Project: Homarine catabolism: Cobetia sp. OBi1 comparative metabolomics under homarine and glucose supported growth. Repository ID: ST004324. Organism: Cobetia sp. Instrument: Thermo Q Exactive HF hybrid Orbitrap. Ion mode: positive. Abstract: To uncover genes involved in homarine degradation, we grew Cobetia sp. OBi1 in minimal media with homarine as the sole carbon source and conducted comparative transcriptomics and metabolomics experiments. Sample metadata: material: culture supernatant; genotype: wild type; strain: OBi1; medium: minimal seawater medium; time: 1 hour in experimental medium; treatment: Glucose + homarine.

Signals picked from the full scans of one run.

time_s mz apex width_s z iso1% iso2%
291 223.097 2.7e5 211 - - -
292 115.123 2.2e5 14 - - -
292 128.131 2.1e5 20 1 10 -
293 341.104 5.4e5 46 - - -
301 85.077 5.3e5 4 - - -
301 103.087 2.2e5 4 - - -
301 354.099 2.0e5 41 - - -
302 114.092 3.0e5 25 - - -
304 115.123 2.2e5 14 - - -
305 62.061 1.7e5 78 - - -
306 97.077 2.2e5 101 - - -
306 125.083 1.8e5 33 - - -
308 122.082 2.6e5 26 - - -
308 477.206 2.2e5 54 - - -
309 95.025 1.8e5 18 - - -
310 274.274 1.7e5 310 - - -
313 140.056 1.8e5 9 - - -
317 138.477 6.0e5 9 - - -
317 97.077 3.4e5 6 - - -
317 139.123 3.1e5 99 - - -
317 227.408 2.0e5 13 - - -
317 60.045 1.7e5 131 - - -
318 138.097 2.2e5 7 - - -
318 209.013 1.6e5 5 - - -
319 70.066 2.2e5 17 - - -
320 391.285 2.8e5 325 - - -
322 138.477 6.1e5 11 - - -
323 78.035 5.2e5 13 - - -
323 137.047 1.9e5 14 - - -
325 60.045 2.8e5 19 - - -
325 193.002 2.5e5 35 - - -
325 80.050 2.1e5 11 - - -
326 91.042 2.5e5 14 - - -
327 137.935 4.0e5 35 - - -
327 227.404 3.0e5 13 - - -
327 84.064 2.5e5 18 - - -
328 376.154 3.6e5 22 - - -
329 91.030 2.2e5 132 - - -
330 158.028 3.2e5 13 - - -
330 95.025 1.9e5 8 - - -
331 140.059 3.2e6 39 - - -
332 119.061 1.5e6 40 - - -
332 78.035 5.3e5 9 - - -
333 139.052 3.1e6 41 - - -
333 98.091 4.2e5 17 - - -
333 141.001 3.2e5 16 - - -
333 232.117 3.2e5 18 - - -
333 188.127 2.7e5 6 - - -
333 92.050 2.4e5 7 - - -
335 211.144 3.4e5 27 - - -
335 95.072 2.3e5 15 - - -
336 297.085 7.3e5 18 - - -
336 137.635 7.3e5 26 - - -
336 138.478 7.0e5 16 - - -
337 275.103 3.8e7 22 1 15 2
337 142.080 1.1e7 41 1 8 -
337 278.122 3.4e6 21 - - -
337 187.123 1.8e6 22 - - -
337 97.085 1.4e6 18 - - -
337 81.045 2.5e5 54 - - -
338 138.055 7.6e8 41 1 8 -
338 141.074 3.5e7 41 1 7 3
338 94.066 2.6e7 26 1 7 -
338 279.128 1.4e6 21 - - -
338 93.058 7.7e5 38 - - -
338 200.134 3.6e5 39 - - -
338 137.047 2.8e5 23 - - -
338 231.113 2.0e6 19 - - -
339 79.042 3.5e5 20 - - -
341 92.038 2.1e6 475 - - -
341 70.066 2.1e5 10 - - -
342 196.108 2.4e7 45 1 10 -
342 160.037 5.4e5 28 - - -
342 158.028 5.2e5 9 - - -
342 197.106 3.7e5 30 - - -
343 83.061 5.1e6 37 - - -
343 199.127 1.1e6 45 - - -
343 91.042 2.5e5 21 - - -
343 140.055 2.1e5 10 - - -
344 227.401 2.8e5 12 - - -
344 140.056 2.0e5 13 - - -
345 391.285 2.5e5 250 - - -
346 308.161 2.5e5 18 - - -
347 78.035 4.8e5 19 - - -
347 91.030 2.0e5 124 - - -
348 84.064 3.0e5 39 - - -
351 110.061 6.3e5 28 - - -
351 95.061 2.1e5 179 - - -
351 95.025 1.6e5 83 - - -
358 114.092 2.9e5 41 - - -
359 339.265 2.2e5 117 - - -
361 61.040 5.3e5 28 - - -
361 71.061 2.5e5 283 - - -
361 202.098 1.7e5 178 - - -
369 72.082 3.4e5 26 - - -
369 112.062 2.0e5 15 - - -
372 296.046 3.0e6 130 - - -
372 341.104 4.4e5 74 - - -
372 269.035 3.0e5 126 - - -
372 354.099 1.8e5 118 - - -
373 130.159 6.1e5 161 - - -
373 100.076 3.4e5 47 1 7 -
373 96.081 1.7e5 225 - - -
378 309.041 6.8e5 306 - - -
379 110.061 4.6e5 15 - - -
379 265.004 3.4e5 309 - - -
379 90.092 2.3e5 8 - - -
380 284.197 2.9e5 74 - - -
380 239.139 3.5e5 150 - - -
380 324.077 1.8e5 61 - - -
381 125.083 2.0e5 38 - - -
382 115.123 1.9e5 226 - - -
384 90.092 3.0e5 16 - - -
385 72.082 3.3e5 13 - - -
391 110.061 4.0e5 6 - - -
391 125.071 1.8e5 155 - - -
391 164.092 2.6e5 26 - - -
394 162.113 2.7e5 23 - - -
394 125.083 2.3e5 88 - - -
394 146.081 1.8e5 26 - - -
395 110.061 4.2e5 13 - - -
395 100.076 3.5e5 11 - - -
396 128.071 1.9e5 21 - - -
396 132.102 1.6e5 77 - - -
403 148.097 2.2e5 19 1 10 -
406 122.082 3.5e5 60 1 5 -
407 114.092 2.5e5 14 - - -
411 110.061 4.6e5 11 - - -
416 127.073 4.3e5 21 1 5 -
420 87.094 3.6e5 16 - - -
421 117.049 6.4e6 17 - - -
421 133.099 9.3e5 17 1 7 -
421 233.090 2.8e5 14 - - -
421 116.052 1.6e5 10 - - -
424 113.108 6.0e5 263 - - -
425 207.018 7.1e5 148 - - -
425 106.087 2.3e5 110 - - -
425 355.148 1.6e5 21 - - -
425 118.052 1.5e5 8 - - -
426 88.076 1.0e6 390 1 6 -
426 118.123 3.1e5 20 - - -
427 86.061 2.3e5 81 - - -
428 209.013 3.0e5 150 - - -
431 230.049 2.6e5 17 - - -
431 112.062 1.6e5 10 - - -
432 72.082 3.7e5 83 - - -
432 70.066 2.6e5 124 - - -
432 60.045 1.8e5 88 - - -
433 193.002 4.9e5 145 - - -
433 241.111 1.5e5 114 - - -
434 180.008 1.2e6 20 - - -
434 119.992 1.9e5 14 - - -
434 156.991 1.6e5 126 - - -
434 239.065 1.6e5 15 - - -
435 181.012 6.9e7 20 1 3 -
436 276.196 6.0e5 301 - - -
437 338.342 6.7e5 231 - - -
438 223.097 2.9e5 233 1 15 -
439 110.061 4.6e5 49 - - -
439 102.092 2.1e5 227 - - -
440 241.102 6.2e5 137 - - -
440 139.988 3.7e5 143 - - -
440 178.987 3.2e5 155 1 8 -
440 114.092 2.7e5 77 - - -
440 194.998 2.0e5 143 - - -
441 149.024 9.1e5 237 - - -
441 177.055 3.1e5 238 - - -
441 339.346 1.7e5 232 - - -
442 191.090 3.5e5 16 1 11 -
442 208.116 3.5e5 17 - - -
442 111.068 1.6e5 4 - - -
443 100.076 3.0e5 73 - - -
443 139.050 2.2e5 19 - - -
444 124.100 1.8e7 18 - - -
444 118.087 1.2e6 20 1 6 -
444 171.113 1.0e6 240 1 10 -
444 111.067 1.8e5 9 - - -
444 123.103 1.7e5 17 - - -
445 182.154 2.3e5 17 - - -
446 123.097 4.6e5 19 - - -
450 185.069 1.6e5 21 - - -
451 139.143 1.9e5 12 - - -
454 111.067 1.9e5 10 - - -
464 139.143 3.3e5 20 1 9 -
465 239.106 1.4e7 143 1 9 -
465 477.206 3.0e5 82 - - -
467 190.108 6.5e5 137 - - -
468 127.051 3.1e6 13 1 6 -
469 81.045 4.0e5 17 1 9 -
469 95.025 1.7e5 39 - - -
472 111.067 1.7e5 10 - - -
473 284.164 6.2e5 134 - - -
473 342.170 3.9e5 79 1 16 -
473 144.077 3.6e5 135 - - -
473 194.085 3.3e5 200 - - -
474 95.025 2.3e5 9 - - -
486 72.082 3.6e5 5 - - -
486 141.066 2.8e5 17 - - -
487 70.066 3.1e5 19 - - -
487 159.077 3.0e5 17 - - -
487 111.067 2.1e5 14 - - -
487 112.062 1.8e5 8 - - -
489 111.092 3.6e5 27 - - -
489 72.082 3.6e5 8 - - -
489 86.061 3.3e5 75 - - -
490 125.131 1.8e5 14 - - -
491 126.137 2.1e6 15 1 6 -
491 80.132 7.4e5 15 1 5 -
492 212.096 3.8e6 268 - - -
495 70.066 2.7e5 7 1 7 -
496 111.067 1.8e5 7 - - -
497 61.040 4.0e5 89 - - -
498 114.092 2.4e5 41 - - -
499 213.099 2.9e5 260 - - -
499 200.112 2.3e5 18 - - -
500 110.061 4.6e5 29 - - -
501 155.054 8.3e6 17 1 4 -
501 106.087 1.9e5 40 - - -
504 177.036 5.1e5 17 - - -
507 111.067 1.8e5 15 - - -
512 86.061 2.9e5 19 1 6 -
515 129.103 1.6e5 18 - - -
519 122.082 3.2e6 21 1 4 1
519 360.180 2.5e5 20 - - -
524 152.046 3.4e5 16 - - -
524 72.082 3.1e5 8 - - -
524 407.171 1.6e5 15 1 18 -
524 169.072 3.6e6 15 1 5 5
524 191.054 5.2e5 14 1 6 6
524 86.061 3.1e5 39 - - -
525 110.061 4.0e5 8 - - -
531 224.129 4.1e5 16 1 14 -
532 111.092 3.3e5 36 - - -
532 72.082 2.7e5 14 - - -
534 144.066 7.9e5 17 1 6 -
535 161.092 2.8e6 17 1 7 -
536 124.118 2.2e5 6 - - -
538 111.092 3.1e5 8 - - -
538 116.071 3.4e5 16 - - -
539 114.092 2.0e5 10 1 14 -
540 110.061 4.3e5 29 - - -
540 144.077 1.6e5 20 - - -
541 77.110 4.5e5 15 - - -
542 122.109 1.6e6 15 - - -
542 121.102 3.8e5 14 - - -
543 123.115 6.4e6 15 1 5 -
543 72.082 2.8e5 5 - - -
543 361.214 2.5e5 14 1 16 -
544 194.118 5.6e5 21 - - -
547 111.092 2.7e5 18 - - -
549 255.101 2.3e5 137 - - -
551 139.018 1.9e5 53 - - -
560 100.076 3.0e5 86 1 9 -
561 72.082 4.3e5 29 - - -
561 112.062 2.8e5 16 - - -
561 70.066 2.7e5 68 - - -
561 95.061 2.1e5 16 - - -
562 124.087 3.5e5 93 - - -
563 61.040 3.1e5 27 - - -
563 162.076 2.5e5 11 - - -
565 110.061 4.3e5 11 - - -
566 139.123 3.1e5 276 - - -
567 104.071 3.3e6 236 1 5 -
567 277.062 5.8e5 135 - - -
567 86.061 3.4e5 67 - - -
567 144.079 3.3e5 12 - - -
567 60.045 3.2e5 110 - - -
567 102.092 1.8e5 32 - - -
568 143.082 5.2e7 15 1 7 -
568 97.077 8.0e5 16 1 5 -
571 114.092 2.5e5 72 - - -
571 141.001 2.2e5 240 - - -
572 130.047 1.4e6 15 1 2 5
574 89.035 2.6e5 16 - - -
576 61.040 4.2e5 21 - - -
576 120.066 1.7e5 8 - - -
579 261.088 1.4e6 254 - - -
579 234.078 4.3e5 140 - - -
581 106.087 1.6e6 23 - - -
581 120.066 2.3e5 12 - - -
585 97.077 1.9e5 196 - - -
588 110.061 4.5e5 232 - - -
588 72.082 3.0e5 18 - - -
596 94.066 1.5e6 60 - - -
597 64.017 2.4e5 41 - - -
598 84.064 1.7e5 33 - - -
600 107.050 2.4e5 30 - - -
602 123.041 2.4e5 84 - - -
604 72.082 2.8e5 11 - - -
613 72.082 2.8e5 8 1 5 -
615 71.061 1.6e5 83 - - -
617 100.076 2.2e5 82 - - -
619 111.069 6.7e5 45 1 5 -
620 60.045 2.9e5 41 - - -
622 111.092 2.0e5 38 - - -
626 157.074 2.1e6 47 - - -
631 72.082 2.5e5 32 - - -
631 114.092 1.9e5 26 - - -
631 84.064 1.7e5 27 - - -
635 90.056 1.8e5 22 - - -
638 93.074 3.3e6 19 1 3 1
639 75.101 1.7e5 32 - - -
643 60.045 3.2e5 29 - - -
644 147.077 1.3e6 18 1 6 -
644 62.061 8.6e5 601 - - -
644 130.050 7.7e5 18 1 6 -
644 86.061 2.2e5 11 - - -
644 84.045 1.8e5 20 - - -
645 431.034 4.7e5 20 1 15 3
646 353.056 3.6e6 20 1 10 2
646 375.038 3.9e5 20 - - -
648 141.001 1.7e5 25 - - -
649 114.092 2.2e5 7 - - -
650 124.087 2.8e5 47 - - -
655 75.101 1.6e5 26 - - -
659 130.159 5.0e5 244 - - -
659 72.082 2.2e5 34 1 6 -
662 159.077 5.8e6 14 1 6 -
662 94.066 1.1e6 96 - - -
667 84.064 2.0e5 31 - - -
670 84.045 6.5e5 18 1 7 -
671 102.056 2.0e5 11 - - -
672 130.050 9.8e5 18 1 7 -
672 192.025 1.8e5 18 - - -
673 148.061 4.6e6 17 1 6 1
677 114.092 2.0e5 37 - - -
684 97.992 2.0e5 89 - - -
685 72.082 2.0e5 5 - - -
694 365.106 2.0e5 84 1 14 -
695 60.058 1.7e5 131 - - -
695 86.061 1.6e5 41 - - -
697 74.097 3.7e6 858 - - -
697 72.082 3.2e5 8 - - -
697 112.062 2.1e5 13 - - -
697 95.061 1.9e5 150 1 7 -
697 114.092 1.8e5 26 - - -
700 64.017 3.8e5 102 - - -
702 72.082 2.6e5 5 - - -
703 124.087 2.4e5 21 - - -
703 84.064 2.1e5 68 - - -
703 75.101 1.7e5 50 - - -
705 122.082 3.1e5 54 - - -
710 60.058 1.7e5 12 - - -
715 72.082 2.1e5 7 - - -
717 173.031 2.8e5 17 - - -
718 124.087 2.5e5 70 - - -
718 114.092 1.7e5 7 - - -
721 100.076 1.6e5 16 - - -
725 60.045 3.3e5 81 - - -
725 128.954 1.9e5 13 - - -
738 60.045 3.2e5 8 - - -
739 60.058 1.9e5 13 - - -
745 377.146 1.7e6 13 1 1 2
745 372.191 6.2e5 13 - - -
745 376.143 2.4e5 14 - - -
745 72.082 2.2e5 34 - - -
745 100.076 1.7e5 12 - - -
750 60.045 3.3e5 19 - - -
752 84.064 1.8e5 9 - - -
756 60.058 1.8e5 7 - - -
757 130.159 2.4e5 93 - - -
757 61.040 1.8e5 9 - - -
757 72.082 1.7e5 24 - - -
759 64.017 2.8e5 27 - - -
759 60.058 2.0e5 4 - - -
761 122.082 1.9e5 7 - - -
769 354.337 2.2e5 4 - - -
770 128.954 2.9e5 35 - - -
770 84.064 1.9e5 27 - - -
772 60.058 1.9e5 4 - - -
776 60.045 3.5e5 19 - - -
777 60.058 2.1e5 9 - - -
779 72.082 1.7e5 56 - - -
780 141.001 1.5e5 81 - - -
781 60.045 3.5e5 5 - - -
787 61.040 3.4e5 95 - - -
787 100.076 1.8e5 37 - - -
787 71.061 1.6e5 40 - - -
788 60.045 4.0e5 8 - - -
790 122.082 2.1e5 27 - - -
791 319.108 4.4e5 14 1 12 -
791 246.965 2.1e5 18 1 9 -
792 338.342 4.0e5 138 1 27 -
792 114.092 2.0e5 103 - - -
796 60.045 3.9e5 7 - - -
799 124.087 2.2e5 17 - - -
804 124.087 2.0e5 10 - - -
807 60.045 4.1e5 18 - - -
814 94.066 4.4e5 28 - - -
814 110.061 3.1e5 5 - - -
814 124.087 2.1e5 23 - - -
819 297.160 7.5e5 44 1 10 -
821 100.076 1.9e5 9 - - -
823 60.045 4.0e5 6 - - -
826 94.066 3.1e5 12 - - -
827 71.061 1.6e5 18 - - -
830 94.066 2.4e5 4 - - -
837 60.045 4.2e5 14 - - -
838 215.081 5.5e5 18 - - -
839 124.087 2.1e5 9 - - -
